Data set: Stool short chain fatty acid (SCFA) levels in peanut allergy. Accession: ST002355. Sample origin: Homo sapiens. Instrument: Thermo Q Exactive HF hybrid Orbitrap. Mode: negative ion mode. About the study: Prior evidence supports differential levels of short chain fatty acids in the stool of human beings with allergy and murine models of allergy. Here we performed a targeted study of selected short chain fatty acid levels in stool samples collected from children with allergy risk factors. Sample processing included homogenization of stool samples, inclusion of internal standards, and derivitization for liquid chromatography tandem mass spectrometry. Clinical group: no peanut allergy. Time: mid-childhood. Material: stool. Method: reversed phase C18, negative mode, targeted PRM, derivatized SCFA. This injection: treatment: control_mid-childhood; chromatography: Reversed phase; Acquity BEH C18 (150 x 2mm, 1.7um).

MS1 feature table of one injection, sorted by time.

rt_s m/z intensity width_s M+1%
541 380.923 4.8e3 18 -
541 431.133 9.8e3 3 -
541 386.863 5.2e3 15 -
542 277.914 1.2e4 60 -
542 298.888 5.6e3 25 -
542 189.053 4.9e3 9 -
542 227.092 6.3e3 15 -
542 388.880 5.5e3 6 -
542 329.839 1.2e4 59 -
542 257.919 1.1e4 33 -
543 208.072 5.7e3 15 -
543 171.019 5.1e3 2 -
543 283.947 6.3e3 12 -
543 410.878 5.6e3 3 -
543 355.894 5.0e3 5 -
544 249.919 6.9e3 37 -
544 363.870 6.8e3 57 -
544 492.806 4.8e3 7 -
544 174.915 1.9e4 1 -
544 235.861 1.1e4 6 -
544 404.844 4.8e3 11 -
544 317.893 6.5e3 21 -
544 444.892 5.8e3 47 -
544 360.914 5.5e3 2 -
544 207.918 5.1e3 3 -
545 281.003 8.2e3 23 -
545 237.956 5.0e3 2 -
545 401.122 2.3e4 3 -
545 388.183 1.1e4 3 -
545 342.177 9.6e3 3 -
545 453.927 5.4e3 21 -
545 355.856 5.4e3 11 -
545 405.173 7.6e3 2 -
545 482.878 6.2e3 58 -
546 470.144 2.0e4 3 -
546 274.886 6.3e3 33 -
546 262.851 4.9e3 4 -
546 344.979 1.6e4 6 -
546 229.874 9.6e3 60 -
546 273.919 8.9e3 60 -
546 193.932 8.3e3 37 -
546 374.204 8.3e3 2 -
546 339.912 7.7e3 11 -
546 166.955 5.4e3 28 -
546 299.027 5.2e3 2 -
546 442.895 1.8e4 61 -
546 215.010 1.7e4 2 -
546 199.899 8.7e3 9 -
546 363.876 5.5e3 6 -
546 187.934 5.1e3 11 -
546 166.014 5.0e3 7 -
546 420.860 4.9e3 8 -
546 311.852 4.9e3 3 -
547 160.935 1.6e4 32 -
547 190.888 5.9e3 15 -
547 388.874 5.8e3 14 -
547 342.052 8.7e3 3 -
547 246.158 7.7e3 3 -
547 401.883 6.1e3 5 -
547 299.149 5.2e3 15 -
547 243.148 9.3e3 3 -
547 291.166 6.5e3 3 -
547 313.148 6.4e3 4 -
547 280.131 5.2e3 1 -
547 319.890 5.1e3 3 -
548 235.995 7.5e3 16 -
548 264.910 5.7e3 43 -
548 219.931 5.0e3 15 -
548 222.052 9.2e3 3 -
548 307.150 7.5e3 3 -
548 367.907 9.1e3 36 -
548 268.869 9.1e3 33 -
548 453.287 8.0e3 4 -
548 318.875 7.2e3 58 -
548 166.926 5.7e3 12 -
549 182.900 1.1e4 60 -
549 433.837 5.2e3 3 -
549 324.176 1.3e4 2 -
549 253.904 5.0e3 25 -
550 196.922 1.2e4 52 -
550 414.890 7.6e3 31 -
550 451.115 6.9e3 3 -
550 209.834 5.5e3 11 -
550 478.133 8.8e3 3 -
550 354.898 4.9e3 2 -
550 222.886 5.2e3 4 -
551 408.224 8.5e3 2 -
551 433.837 5.0e3 2 -
551 261.851 2.3e4 59 -
551 309.857 1.1e4 33 -
551 299.100 5.5e3 2 -
551 317.893 5.0e3 3 -
551 267.848 7.4e3 12 -
551 327.897 5.0e3 4 -
551 154.014 4.9e3 5 -
552 388.879 5.1e3 3 -
552 272.944 4.9e3 6 -
552 235.863 1.1e4 4 -
552 326.188 1.1e4 13 -
552 152.034 1.1e4 4 -
